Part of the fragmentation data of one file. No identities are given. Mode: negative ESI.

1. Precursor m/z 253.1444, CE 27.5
(235.1338) 1000
(209.1179) 863
(65.0384) 715
(125.0962) 516
(83.0490) 141
(236.1370) 99
(97.0647) 70
(93.0333) 58
(81.0333) 57
(253.1438) 54
(210.1210) 49
(59.0124) 46
(163.1118) 46
(126.0995) 38
(207.1383) 38
(123.0804) 37
(217.1228) 29
(223.0765) 28
(80.0253) 27
(225.0908) 27
(210.0674) 24
(224.0816) 21
(119.0497) 20

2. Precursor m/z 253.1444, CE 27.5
(173.1328) 1000
(59.0126) 179
(253.1443) 169
(147.1170) 110
(87.0075) 108
(174.1361) 85
(93.0334) 47
(235.1338) 30
(175.1122) 24
(225.0916) 24
(223.0764) 22

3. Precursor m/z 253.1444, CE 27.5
(59.0126) 1000
(253.1444) 375
(193.1227) 70
(191.1434) 29
(83.0490) 26
(235.1330) 25
(101.0232) 23
(149.0962) 23
(93.0334) 22
(71.0125) 21

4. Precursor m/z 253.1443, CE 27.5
(141.0547) 1000
(59.0125) 894
(111.0804) 742
(253.1442) 467
(191.1435) 238
(235.1331) 238
(97.0645) 192
(155.0705) 173
(173.1327) 165
(71.0126) 153
(109.0647) 118
(143.0705) 103
(69.0333) 90
(139.0755) 87
(58.0047) 86
(135.0802) 77
(57.0331) 74
(121.0650) 73
(101.0232) 71
(127.0756) 67
(137.0965) 56
(112.0837) 55
(83.0490) 53
(71.0694) 52
(207.1387) 51
(89.0232) 43
(223.0437) 41
(142.0582) 39
(171.0643) 39
(101.0599) 37
(163.1109) 36
(95.0493) 35
(243.1030) 35
(83.0123) 34
(236.7568) 30
(94.8876) 28

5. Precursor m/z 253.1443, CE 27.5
(59.0125) 1000
(253.1442) 305
(193.1225) 66
(191.1435) 25
(83.0492) 24

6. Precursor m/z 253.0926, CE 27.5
(59.0125) 1000
(253.0924) 185
(101.0231) 135
(89.0231) 116
(71.0126) 104
(161.0442) 71
(193.0714) 52
(113.0231) 51
(85.0283) 33
(119.0338) 25
(70.9768) 22

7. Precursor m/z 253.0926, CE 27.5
(59.0125) 1000
(101.0231) 93
(89.0231) 63
(253.0911) 60
(71.0126) 50
(193.0710) 43
(113.0233) 28
(73.0278) 21
(119.0338) 21

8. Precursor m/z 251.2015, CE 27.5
(251.2014) 1000
(69.5121) 21
(69.5164) 19
(59.0125) 16
(98.2062) 10
(233.1901) 10

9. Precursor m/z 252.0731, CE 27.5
(79.9560) 1000
(252.0730) 389
(188.1107) 80
(59.0125) 35

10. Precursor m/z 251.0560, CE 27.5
(163.0392) 1000
(105.0182) 859
(119.0491) 737
(87.0075) 179
(145.0287) 137
(164.0427) 64
(72.9917) 39
(75.0073) 37
(117.0335) 35
(120.0527) 34
(59.0124) 27

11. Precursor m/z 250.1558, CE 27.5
(250.1563) 1000
(165.0788) 52
(124.0757) 50
(197.0798) 26
(193.0852) 24
(66.0084) 21
(165.0905) 21
(137.0838) 20
(152.0825) 20
(125.0713) 13
(108.0193) 8
(139.0866) 8
(59.0126) 7
(68.0239) 7
(71.0125) 7
(82.0161) 6
(134.8459) 6
(108.0087) 5
(166.0967) 5
(245.8705) 5

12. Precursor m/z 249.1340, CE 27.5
(101.0232) 1000
(71.0125) 722
(59.0125) 510
(85.0282) 436
(113.0233) 339
(73.0282) 314
(249.1331) 276
(161.0446) 204
(83.0126) 187
(99.0077) 139
(55.0176) 71
(159.0290) 68
(57.0331) 54
(72.9917) 54
(95.0127) 54
(89.0231) 50
(70.0683) 47
(87.0074) 43
(82.0285) 36
(129.0183) 30
(143.0338) 30
(85.9994) 29
(58.0046) 28
(75.0073) 28
(85.0644) 24
(111.0078) 24
(102.0265) 22
(70.0648) 21
(97.0280) 21
(133.0495) 21
(69.0331) 20

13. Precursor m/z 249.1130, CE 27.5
(188.0471) 1000
(217.0864) 451
(159.0442) 353
(187.0394) 315
(249.1128) 275
(199.0757) 119
(189.0514) 87
(187.0751) 69
(173.0600) 63
(189.0910) 44
(220.0730) 42
(218.0900) 36
(190.0628) 35
(163.0391) 30
(205.0500) 30
(171.0438) 29
(160.0486) 25
(197.0604) 21

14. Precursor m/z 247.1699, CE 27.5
(247.1700) 1000
(220.1694) 8

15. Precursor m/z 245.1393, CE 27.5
(59.0125) 1000
(245.1390) 238
(144.9869) 83
(169.1227) 71
(151.1118) 48
(201.1124) 45
(199.1328) 38
(143.9791) 33
(209.1179) 24
(171.1017) 21

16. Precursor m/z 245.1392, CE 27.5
(209.1177) 1000
(201.1126) 875
(227.1279) 148
(210.1207) 89
(202.1157) 59
(127.1116) 50
(83.0489) 47
(245.1386) 46
(125.0960) 32
(203.0819) 31
(163.1120) 28
(84.0206) 24
(165.1268) 24

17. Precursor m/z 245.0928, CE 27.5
(74.0234) 1000
(203.0819) 832
(245.0929) 660
(116.0494) 362
(116.0343) 325
(58.0285) 257
(98.0235) 255
(70.0285) 159
(201.1156) 127
(209.1178) 106
(142.0653) 78
(159.0922) 61
(204.0853) 58
(72.0078) 53
(130.0650) 48
(72.0442) 46
(227.1288) 31
(183.0914) 23
(186.0556) 23

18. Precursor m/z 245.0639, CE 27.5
(139.0213) 1000
(227.1286) 43
(140.0247) 41
(215.1287) 22

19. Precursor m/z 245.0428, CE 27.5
(78.9577) 1000
(152.9948) 755
(245.0428) 709
(171.0055) 311
(101.0232) 90
(96.9685) 87
(119.0335) 70
(59.0125) 68
(89.0230) 43
(156.9990) 37
(71.0126) 29
(209.0664) 26
(105.0178) 21

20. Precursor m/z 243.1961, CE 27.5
(59.0125) 1000
(243.1962) 385
(110.0235) 23

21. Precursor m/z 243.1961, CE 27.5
(243.1963) 1000
(197.1904) 837
(198.1937) 76
(195.1754) 47
(110.0239) 28
(225.1861) 21

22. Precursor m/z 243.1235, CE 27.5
(225.1127) 1000
(243.1234) 939
(207.1020) 508
(181.1225) 276
(99.0075) 261
(199.1333) 229
(163.1119) 101
(226.1159) 76
(125.0961) 72
(97.0283) 66
(71.0490) 47
(208.1057) 38
(142.0263) 29
(110.0361) 26
(97.0648) 24

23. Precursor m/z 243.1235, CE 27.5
(243.1235) 1000
(225.1128) 439
(199.1334) 239
(181.1227) 213
(207.1021) 206
(171.1019) 129
(99.0076) 100
(197.1182) 57
(163.1120) 41
(72.9919) 35
(71.0489) 31
(125.0962) 30
(226.1163) 27
(153.1277) 20
(97.0280) 19
(208.1064) 15
(79.0950) 14
(83.0490) 14
(59.0123) 13
(71.0125) 13
(200.1375) 13
(89.9151) 12
(199.2204) 12
(58.9342) 10
(74.9443) 10
(211.1343) 10

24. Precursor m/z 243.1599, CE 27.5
(211.1335) 1000
(183.1385) 93
(212.1366) 87
(135.0442) 72
(110.0238) 30
(193.1224) 29
(225.1126) 21
(243.1589) 20

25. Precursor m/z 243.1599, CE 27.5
(243.1598) 1000
(225.1491) 471
(181.1590) 376
(226.1524) 42
(182.1625) 34
(225.1128) 22
(199.1694) 11

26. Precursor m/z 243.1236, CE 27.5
(243.1234) 1000
(225.1127) 776
(199.1333) 574
(207.1020) 372
(181.1225) 225
(99.0075) 146
(163.1120) 72
(125.0963) 71
(226.1165) 66
(127.1115) 48
(214.0626) 43
(200.1367) 41
(97.0280) 40
(71.0488) 28
(197.1170) 28
(208.1060) 23
(171.1015) 19
(142.0257) 18
(71.0125) 17
(155.1431) 17
(153.1277) 16

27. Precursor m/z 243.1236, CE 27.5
(199.1333) 1000
(243.1237) 138
(200.1365) 77
(181.1222) 25
(139.1115) 24
(215.1282) 22
(57.0331) 21
(155.1432) 21
(169.1224) 21

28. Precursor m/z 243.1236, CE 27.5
(225.1128) 1000
(243.1235) 861
(207.1023) 619
(181.1228) 327
(199.1335) 272
(99.0075) 222
(163.1121) 123
(226.1162) 87
(125.0962) 69
(97.0285) 66
(71.0490) 44
(208.1065) 41
(171.1019) 30
(142.0259) 26
(197.1169) 26

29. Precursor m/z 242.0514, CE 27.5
(78.9577) 1000
(61.9871) 785
(87.0077) 571
(145.0607) 531
(71.0125) 506
(96.0080) 474
(111.0075) 472
(65.9973) 370
(68.0129) 359
(99.0075) 341
(98.0240) 285
(139.0027) 278
(59.0126) 266
(153.0179) 262
(127.0023) 232
(110.0235) 231
(52.0649) 229
(142.9978) 221
(232.9801) 209
(127.0509) 206

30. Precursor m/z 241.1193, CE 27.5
(241.1195) 1000
(197.1290) 863
(82.0286) 283
(141.1023) 180
(130.0862) 123
(59.0125) 83
(112.0394) 61
(70.0285) 53
(127.0505) 47
(84.0443) 39
(198.0670) 37
(78.9580) 32
(198.1327) 32
(111.0318) 31
(82.0654) 30
(126.0913) 26
(169.1340) 23
(110.0239) 21
(114.0911) 19
(168.0900) 19
(169.0975) 19

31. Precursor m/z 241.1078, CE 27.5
(169.1225) 1000
(241.1079) 392
(197.1176) 190
(170.1261) 66
(223.0972) 60
(179.1068) 39
(223.0753) 38
(137.0965) 35
(213.1478) 33
(165.0910) 32
(59.0124) 31
(73.0281) 30
(87.0076) 29
(151.1119) 29
(195.1021) 26
(153.0913) 21

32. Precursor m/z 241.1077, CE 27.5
(197.1156) 1000
(241.1061) 491
(198.1116) 199
(84.0441) 146
(167.1183) 93
(223.0966) 76
(169.1338) 72
(179.1073) 65
(85.0283) 58
(195.1130) 58
(82.0285) 51
(128.0341) 42
(71.0490) 34
(153.1279) 34
(116.0342) 32
(125.0962) 28
(59.0124) 25
(142.1227) 23
(154.1226) 22
(69.0334) 21
(168.1017) 20

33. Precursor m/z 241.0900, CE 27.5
(241.0900) 1000
(197.0271) 328
(198.0347) 112
(230.0250) 92
(183.0116) 16
(79.9556) 13

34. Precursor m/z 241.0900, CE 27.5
(241.0900) 1000
(197.0271) 380
(198.0339) 53
(230.0253) 47
(79.9558) 21
(183.0118) 19
(211.0424) 18
(212.0508) 17
(59.0125) 16
(216.0101) 14
(184.0190) 13
(197.1540) 8

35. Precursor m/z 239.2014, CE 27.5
(239.2013) 1000
(59.0125) 66
(221.1901) 12
(71.1356) 11

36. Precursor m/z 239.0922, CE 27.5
(59.0125) 1000
(195.1019) 276
(239.0921) 200
(141.0547) 100
(179.0553) 47
(177.0911) 35
(97.0646) 34
(135.0806) 31
(109.0648) 28
(151.1118) 28
(196.1049) 24
(95.0489) 21
(81.0333) 20

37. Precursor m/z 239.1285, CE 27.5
(195.1383) 1000
(239.1283) 98
(196.1419) 85
(59.0125) 43
(177.1278) 26

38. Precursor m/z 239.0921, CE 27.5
(133.0496) 1000
(72.9918) 681
(59.0125) 234
(75.0074) 98
(239.0918) 90
(135.0441) 72
(179.0558) 62
(195.1020) 56
(163.0392) 50
(119.0491) 36
(134.0531) 32
(96.9591) 31
(159.1018) 20

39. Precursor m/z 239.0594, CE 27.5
(223.0279) 1000
(91.0209) 108
(224.0284) 108
(74.9894) 91
(93.0001) 77
(59.0125) 54
(149.0086) 53
(179.0553) 46
(206.9966) 28

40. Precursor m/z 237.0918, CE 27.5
(130.0414) 1000
(237.0919) 945
(131.0493) 885
(145.0286) 364
(117.0335) 169
(123.0442) 97
(109.0284) 74
(129.0337) 74
(132.0526) 63
(107.0492) 62
(93.0334) 54
(133.0285) 37
(143.0495) 35
(121.0284) 28
(108.0208) 24
(59.0124) 21

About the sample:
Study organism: Cucurbita moschata
Acquired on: Q Exactive
Study: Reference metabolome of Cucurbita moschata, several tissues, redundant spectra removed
